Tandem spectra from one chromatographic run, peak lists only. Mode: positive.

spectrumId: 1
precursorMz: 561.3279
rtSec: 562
Mass,intensity
124.0862,0.66
128.0754,0.08
129.0900,0.08
187.1507,0.09
273.2426,0.09
279.2772,0.08
282.2797,0.42
310.2274,0.09
310.3093,0.31
515.3255,0.09
559.3872,0.46
559.4656,0.08
559.5291,0.11
561.3232,1.00

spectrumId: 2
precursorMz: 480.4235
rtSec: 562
Mass,intensity
98.9827,1.00
124.9387,0.15
198.1885,0.05
199.1876,0.08
200.2092,0.05
206.1204,0.05
259.0736,0.07
267.1663,0.15
284.7604,0.05
369.2787,0.10
435.3719,0.06
473.7845,0.06
478.2244,0.06
478.4182,0.05

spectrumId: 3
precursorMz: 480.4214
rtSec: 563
Mass,intensity
87.0436,0.05
98.9843,1.00
116.9941,0.18
117.0968,0.06
194.1177,0.07
198.1816,0.17
267.1558,0.06
267.1767,0.06
282.2788,0.08
311.3026,0.05
435.3672,0.06
437.4047,0.08
463.5224,0.07
478.5018,0.06

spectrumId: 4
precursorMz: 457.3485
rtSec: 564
Mass,intensity
111.1161,0.48
165.1252,0.54
188.0476,0.58
272.1585,0.36
290.1554,0.38
311.2912,0.56
437.2916,0.40
454.3455,1.00
454.4481,0.36
455.3440,0.42
455.4362,0.54
455.5413,0.60

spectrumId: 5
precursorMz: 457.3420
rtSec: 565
Mass,intensity
95.0851,0.04
98.9823,0.07
133.0873,0.06
147.1166,0.08
153.1583,0.04
289.1478,0.09
354.2384,0.06
392.3120,0.03
411.2658,0.03
413.3839,0.08
455.3440,0.04
455.4323,0.03
457.3459,1.00

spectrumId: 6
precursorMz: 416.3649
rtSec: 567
Mass,intensity
86.1062,0.05
122.0690,0.11
123.0784,0.06
138.0646,0.04
150.0739,0.08
151.0747,0.84
152.0803,0.16
163.1073,0.10
177.0925,0.15
189.1252,0.06
191.1057,0.17
205.1217,0.07
283.1586,0.05
416.3664,1.00

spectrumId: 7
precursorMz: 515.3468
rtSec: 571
Mass,intensity
84.0438,0.49
133.0865,0.63
176.9653,0.47
252.2657,0.53
283.2646,0.45
326.9462,0.53
351.0747,0.47
411.2697,0.49
469.3121,0.71
473.0396,0.51
512.3810,1.00
512.5030,0.53
513.3884,0.59
513.4894,0.45

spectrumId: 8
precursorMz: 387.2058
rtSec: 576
Mass,intensity
171.0975,0.06
228.0821,0.05
295.1956,0.04
304.3091,0.05
340.3442,0.08
344.3214,0.04
358.3133,0.05
385.2215,0.06
385.2580,0.32
385.3536,0.14
387.2010,1.00

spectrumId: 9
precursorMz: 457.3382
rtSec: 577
Mass,intensity
86.0946,0.07
171.0176,0.05
197.1182,0.05
357.9745,0.04
398.3926,0.08
436.8202,0.11
455.3227,0.04
457.3398,1.00

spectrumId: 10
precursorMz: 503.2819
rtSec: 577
Mass,intensity
116.0725,0.10
119.0829,0.07
171.1017,0.08
219.2211,0.11
220.2183,0.07
337.1639,0.09
399.2334,0.13
412.2821,0.08
458.3069,0.10
459.1948,0.07
459.3444,0.08
482.3047,0.08
487.2910,0.08
503.2863,1.00

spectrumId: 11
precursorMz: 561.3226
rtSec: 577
Mass,intensity
98.9881,0.08
124.0862,0.32
262.2479,0.22
264.2689,0.14
283.2600,0.18
310.3101,0.12
393.3734,0.10
469.3083,0.08
516.3349,0.10
546.5377,0.08
559.3847,0.85
559.4676,0.11
559.5242,0.28
561.3246,1.00

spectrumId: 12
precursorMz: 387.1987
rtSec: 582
Mass,intensity
294.3150,0.05
329.1601,0.04
341.1979,0.15
385.2580,0.25
385.3222,0.10
385.3390,0.10
387.1981,1.00

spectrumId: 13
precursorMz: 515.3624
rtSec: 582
Mass,intensity
163.1376,0.07
183.0615,0.07
256.2646,0.10
337.6538,0.11
408.1140,0.06
445.3038,0.07
473.7998,0.08
495.3948,0.07
495.8272,0.05
512.4357,0.05
512.4922,0.05
513.3720,0.07
513.4059,0.05
515.3576,1.00

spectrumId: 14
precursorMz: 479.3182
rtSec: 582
Mass,intensity
98.9840,1.00
117.0678,0.13
124.9329,0.27
133.0898,0.25
267.1688,0.38
268.1799,0.14
282.2725,0.20
311.1382,0.13
312.1087,0.12
435.3559,0.31
436.3516,0.10
476.3931,0.23

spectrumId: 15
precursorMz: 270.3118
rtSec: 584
Mass,intensity
111.1160,1.00
124.0763,0.71
191.1027,1.00
228.2749,1.00
254.1610,0.87

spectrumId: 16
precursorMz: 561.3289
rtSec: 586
Mass,intensity
124.0810,0.28
234.1619,0.06
256.1223,0.06
264.2651,0.06
310.3457,0.09
393.0085,0.09
415.2202,0.06
426.1316,0.12
515.3192,0.13
545.5492,0.07
558.4520,0.13
559.3866,0.76
559.5165,0.12
561.3245,1.00

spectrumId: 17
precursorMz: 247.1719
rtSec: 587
Mass,intensity
99.9959,0.06
124.0872,1.00
125.0853,0.07
148.0856,0.16
189.1142,0.06
206.1415,0.05

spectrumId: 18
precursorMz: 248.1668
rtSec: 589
Mass,intensity
83.0617,0.10
124.0858,1.00
165.1134,0.17
206.1109,0.05

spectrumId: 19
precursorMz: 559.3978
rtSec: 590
Mass,intensity
85.1000,0.40
87.0452,0.72
124.0841,1.00
125.0881,0.47
149.0975,0.44
279.2272,0.46
311.2916,0.56
340.3046,0.49
501.4376,0.41
515.3281,0.57
556.3697,0.57
556.4044,0.43
557.3921,0.54
557.4472,0.87

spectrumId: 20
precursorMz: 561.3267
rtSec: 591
Mass,intensity
97.1008,0.05
111.1163,0.06
137.1196,0.06
179.1255,0.06
199.1705,0.05
265.2794,0.04
281.2582,0.06
282.2737,0.08
310.3065,0.07
470.3115,0.06
515.3240,0.07
559.3788,1.00
559.5214,0.16
561.3281,0.84

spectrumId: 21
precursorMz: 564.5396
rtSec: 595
Mass,intensity
95.0828,0.12
181.0710,0.08
264.2690,0.37
265.2709,0.09
282.2786,0.23
310.3069,0.12
515.3273,0.16
546.5283,0.53
547.5202,0.09
548.5488,0.10
561.3263,1.00
561.3847,0.19
562.3304,0.44
562.4915,0.11

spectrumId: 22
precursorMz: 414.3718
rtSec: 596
Mass,intensity
97.0493,1.00
97.0680,0.95
119.0878,0.67
123.0838,0.69
135.0816,0.62
157.0999,0.72
173.1315,0.67
175.1504,0.90
177.1716,0.92
241.1978,0.80
285.2543,0.72
312.2339,0.62
364.0705,0.64
395.3694,0.64

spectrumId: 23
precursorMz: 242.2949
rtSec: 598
Mass,intensity
85.1008,0.56
99.1150,1.00
184.2154,0.65

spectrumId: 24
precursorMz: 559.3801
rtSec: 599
Mass,intensity
87.0455,0.07
109.0995,0.08
124.0883,0.07
139.0702,0.06
149.1284,0.06
263.2339,0.06
264.2672,0.13
513.3770,0.08
515.3203,0.10
516.3386,0.07
556.4188,0.13
557.3979,0.08
557.4535,0.10
559.3817,1.00

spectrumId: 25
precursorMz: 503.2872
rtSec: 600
Mass,intensity
174.0173,0.05
257.1581,0.04
270.1379,0.05
437.1931,0.06
444.9701,0.08
448.2802,0.06
448.3844,0.05
457.2638,0.07
500.3601,0.08
501.2710,0.06
501.3422,0.15
501.5159,0.10
503.2848,1.00

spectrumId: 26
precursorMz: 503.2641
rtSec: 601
Mass,intensity
98.9807,0.57
206.1912,0.69
237.1387,0.38
263.1548,0.48
400.2466,0.98
418.9863,0.62
430.3724,0.52
445.3021,0.62
447.2954,0.62
457.2894,1.00
457.7996,0.86
501.3095,0.69
501.3681,0.60

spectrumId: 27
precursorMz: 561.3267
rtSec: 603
Mass,intensity
98.9862,0.05
124.0900,0.08
124.9068,0.08
264.2662,0.11
265.2662,0.10
282.2779,0.07
310.3141,0.05
377.2266,0.05
411.2813,0.09
515.3112,0.08
559.1277,0.06
559.3766,0.92
559.5138,0.15
561.3270,1.00

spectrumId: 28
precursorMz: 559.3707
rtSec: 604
Mass,intensity
87.0437,0.34
124.0872,0.58
125.0939,0.36
338.2312,0.33
371.2401,0.45
400.2389,0.41
515.3191,0.95
516.3431,0.67
529.4924,0.39
555.4819,0.56
556.3729,1.00
556.5409,0.33
557.4125,0.56
557.5055,0.33

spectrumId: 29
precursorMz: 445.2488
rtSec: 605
Mass,intensity
107.9643,0.59
141.0326,0.59
155.1045,0.46
163.1450,0.62
199.0709,0.72
307.2750,0.77
313.1946,0.44
399.2277,0.79
401.2395,0.79
443.2725,0.82
443.3900,1.00

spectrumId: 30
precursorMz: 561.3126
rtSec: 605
Mass,intensity
124.0860,0.11
139.1478,0.07
167.0095,0.11
224.1761,0.08
264.2652,0.10
282.2795,0.10
299.3203,0.07
362.2053,0.08
389.3181,0.09
515.3146,0.12
532.3650,0.07
546.5368,0.08
559.3801,1.00
559.5165,0.20

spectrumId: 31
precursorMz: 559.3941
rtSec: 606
Mass,intensity
87.0439,0.93
124.0784,0.55
201.1651,0.43
206.0831,0.50
234.1506,0.53
261.1794,0.57
444.2125,0.40
458.2849,0.37
515.3217,1.00
549.8226,0.47
556.3608,0.97
557.2905,0.65
557.3819,0.80
557.4429,0.70

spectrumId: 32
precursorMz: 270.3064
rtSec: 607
Mass,intensity
85.0993,0.86
132.9890,1.00
133.9832,0.38
148.0910,0.48
203.0118,0.38
214.1652,0.69
255.2535,0.57
268.2524,0.43

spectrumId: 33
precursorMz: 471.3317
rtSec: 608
Mass,intensity
168.1270,0.09
285.0688,0.11
390.8626,0.07
409.2266,0.06
432.9803,0.06
468.9967,0.07
469.2605,0.09
469.7556,0.06
471.3301,1.00

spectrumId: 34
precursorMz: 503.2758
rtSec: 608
Mass,intensity
190.0965,0.70
195.0636,0.73
411.1685,1.00
437.2431,0.57
442.4081,0.60
444.9675,0.63
457.2782,0.77
461.2796,0.63

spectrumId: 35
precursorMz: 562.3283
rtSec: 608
Mass,intensity
140.0441,0.10
226.1224,0.13
282.2818,0.27
309.3160,0.13
399.2316,0.10
515.3246,0.19
559.3122,0.10
559.3808,1.00
559.5135,0.12
559.8576,0.09
560.3900,0.59
560.4969,0.09
560.5786,0.10
562.3286,0.44

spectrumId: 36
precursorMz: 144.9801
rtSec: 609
Mass,intensity
121.9652,1.00
131.9615,0.16
144.9821,0.43

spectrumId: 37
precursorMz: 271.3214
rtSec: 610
Mass,intensity
85.1018,0.36
143.0737,0.14
215.7468,0.26
230.1397,0.20
231.1169,0.25
271.3213,1.00

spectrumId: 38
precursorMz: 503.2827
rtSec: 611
Mass,intensity
89.0576,0.10
142.9499,0.07
161.0565,0.05
165.0912,0.07
295.2019,0.09
399.2288,0.05
437.2623,0.06
457.2097,0.05
457.2838,0.16
458.2805,0.08
501.3650,0.12
503.2861,1.00

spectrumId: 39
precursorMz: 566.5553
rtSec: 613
Mass,intensity
252.2649,0.10
283.2790,0.16
284.2946,0.09
310.3089,0.16
311.2963,0.11
386.8801,0.08
405.3787,0.09
548.4982,0.12
548.5416,0.42
550.5601,0.09
551.2739,0.08
563.3386,0.11
564.0044,0.10
566.5569,1.00

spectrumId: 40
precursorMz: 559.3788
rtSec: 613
Mass,intensity
87.0469,0.13
145.0866,0.07
157.0827,0.11
157.1297,0.11
319.2994,0.12
362.3196,0.06
401.2404,0.09
412.2703,0.09
473.2756,0.12
513.3513,0.09
515.3231,0.23
518.9733,0.09
557.3846,0.13
559.3866,1.00

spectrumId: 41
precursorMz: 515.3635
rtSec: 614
Mass,intensity
155.0131,0.51
190.9022,0.31
199.1656,0.34
209.1105,0.51
229.2122,0.37
256.2628,0.59
266.2609,0.36
353.2243,0.37
400.2369,0.34
469.3259,0.75
470.3206,0.29
512.3750,0.44
512.5060,0.37
513.3518,1.00

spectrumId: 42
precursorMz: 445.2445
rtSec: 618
Mass,intensity
175.0361,0.06
177.0900,0.05
225.0416,0.08
341.1995,0.08
353.2248,0.05
399.2429,0.17
400.2392,0.13
429.3376,0.05
443.3046,0.23
443.3451,0.13
445.2400,1.00

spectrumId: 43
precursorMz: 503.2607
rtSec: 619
Mass,intensity
198.0859,0.70
342.1885,0.58
438.1976,0.58
457.2738,1.00
458.3357,0.45

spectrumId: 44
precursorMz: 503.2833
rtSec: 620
Mass,intensity
87.0561,0.04
133.1010,0.04
147.0922,0.05
168.0710,0.04
286.1309,0.04
399.2515,0.03
457.2758,0.04
458.2773,0.10
499.2539,0.04
501.0022,0.05
501.3211,0.04
501.3848,0.04
503.2822,1.00

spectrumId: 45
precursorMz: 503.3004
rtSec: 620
Mass,intensity
90.9734,0.45
254.2454,0.55
313.0791,0.47
387.2008,0.47
390.8920,0.36
399.2370,0.38
447.4480,0.67
457.2702,1.00
458.2829,0.33
501.2497,0.29
501.3365,0.40

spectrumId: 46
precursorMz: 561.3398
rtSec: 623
Mass,intensity
109.1010,0.05
112.1253,0.07
131.0716,0.06
172.9768,0.05
194.1642,0.05
207.1758,0.06
245.2238,0.05
263.2449,0.17
457.2795,0.05
515.3091,0.08
558.3985,0.11
559.3117,0.09
559.3835,1.00
559.5215,0.20

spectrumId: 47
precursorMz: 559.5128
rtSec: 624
Mass,intensity
119.0863,0.15
124.0982,0.11
134.0892,0.09
166.1266,0.10
263.2316,0.09
469.3499,0.10
493.8639,0.11
515.3170,0.17
516.2899,0.09
521.2891,0.09
557.3420,0.09
557.3761,0.14
557.5233,0.18
559.5173,1.00

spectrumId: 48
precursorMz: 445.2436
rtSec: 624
Mass,intensity
341.1861,0.06
342.1997,0.11
399.2362,0.12
400.2369,0.07
417.3570,0.09
428.3481,0.07
443.2740,0.22
443.3206,0.25
443.3727,0.08
445.2392,1.00

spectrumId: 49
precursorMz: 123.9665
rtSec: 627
Mass,intensity
83.0591,0.73
123.9644,1.00

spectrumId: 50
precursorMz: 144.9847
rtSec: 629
Mass,intensity
121.9657,1.00
123.9600,0.07
131.9597,0.15
144.9811,0.24

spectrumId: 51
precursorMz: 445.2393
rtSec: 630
Mass,intensity
282.1076,0.04
341.2069,0.04
381.9060,0.06
399.1702,0.04
399.2087,0.05
400.2226,0.05
443.2965,0.11
443.3425,0.10
445.2417,1.00

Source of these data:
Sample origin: Homo sapiens
Acquired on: maXis
Study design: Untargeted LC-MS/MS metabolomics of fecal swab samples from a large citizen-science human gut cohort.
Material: feces
Clinical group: unhealthy (not otherwise specified)
Extract: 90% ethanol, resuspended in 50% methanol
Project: AmericanGut3K dataset
Repository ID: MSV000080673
